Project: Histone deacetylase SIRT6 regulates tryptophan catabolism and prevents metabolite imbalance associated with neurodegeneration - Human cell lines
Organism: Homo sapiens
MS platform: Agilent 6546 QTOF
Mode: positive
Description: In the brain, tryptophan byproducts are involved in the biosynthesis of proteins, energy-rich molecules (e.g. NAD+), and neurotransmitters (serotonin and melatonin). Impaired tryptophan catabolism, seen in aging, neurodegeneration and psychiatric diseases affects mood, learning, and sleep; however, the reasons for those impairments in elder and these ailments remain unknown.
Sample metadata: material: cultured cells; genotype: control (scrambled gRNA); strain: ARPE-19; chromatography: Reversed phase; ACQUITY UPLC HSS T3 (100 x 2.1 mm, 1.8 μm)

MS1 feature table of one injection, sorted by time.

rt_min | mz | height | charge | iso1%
2.58 | 206.995 | 6.9e4 | - | -
2.58 | 220.063 | 6.3e4 | - | -
2.58 | 280.128 | 5.0e4 | - | -
2.58 | 143.068 | 4.9e4 | - | -
2.58 | 536.060 | 3.3e4 | - | -
2.58 | 310.915 | 3.0e4 | - | -
2.58 | 757.953 | 2.4e4 | - | -
2.58 | 558.042 | 2.4e4 | - | -
2.58 | 366.876 | 2.2e4 | - | -
2.58 | 779.935 | 2.1e4 | - | -
2.58 | 114.060 | 2.0e4 | - | -
2.58 | 280.115 | 1.9e4 | - | -
2.58 | 341.181 | 1.8e4 | - | -
2.58 | 265.085 | 1.8e4 | - | -
2.60 | 372.083 | 1.4e5 | 1 | 16
2.60 | 472.239 | 8.2e4 | 1 | 26
2.60 | 148.004 | 7.4e4 | - | -
2.60 | 181.070 | 4.5e4 | - | -
2.60 | 394.065 | 3.6e4 | - | -
2.60 | 204.132 | 3.0e4 | - | -
2.60 | 470.138 | 2.4e4 | - | -
2.62 | 104.107 | 1.1e5 | 1 | 8
2.62 | 454.181 | 7.3e4 | 1 | 23
2.62 | 382.121 | 3.7e4 | - | -
2.62 | 360.139 | 2.3e4 | - | -
2.62 | 279.100 | 2.1e4 | - | -
2.62 | 163.116 | 2.1e4 | - | -
2.65 | 120.065 | 3.7e4 | - | -
2.65 | 162.076 | 3.7e4 | - | -
2.65 | 211.105 | 2.3e4 | - | -
2.67 | 218.981 | 1.4e5 | - | -
2.67 | 312.120 | 1.3e5 | - | -
2.67 | 383.026 | 1.2e5 | - | -
2.67 | 198.052 | 8.9e4 | - | -
2.67 | 294.154 | 7.8e4 | - | -
2.67 | 296.089 | 7.6e4 | - | -
2.67 | 181.026 | 7.0e4 | - | -
2.67 | 233.099 | 6.9e4 | - | -
2.67 | 184.058 | 5.8e4 | - | -
2.67 | 203.081 | 4.9e4 | - | -
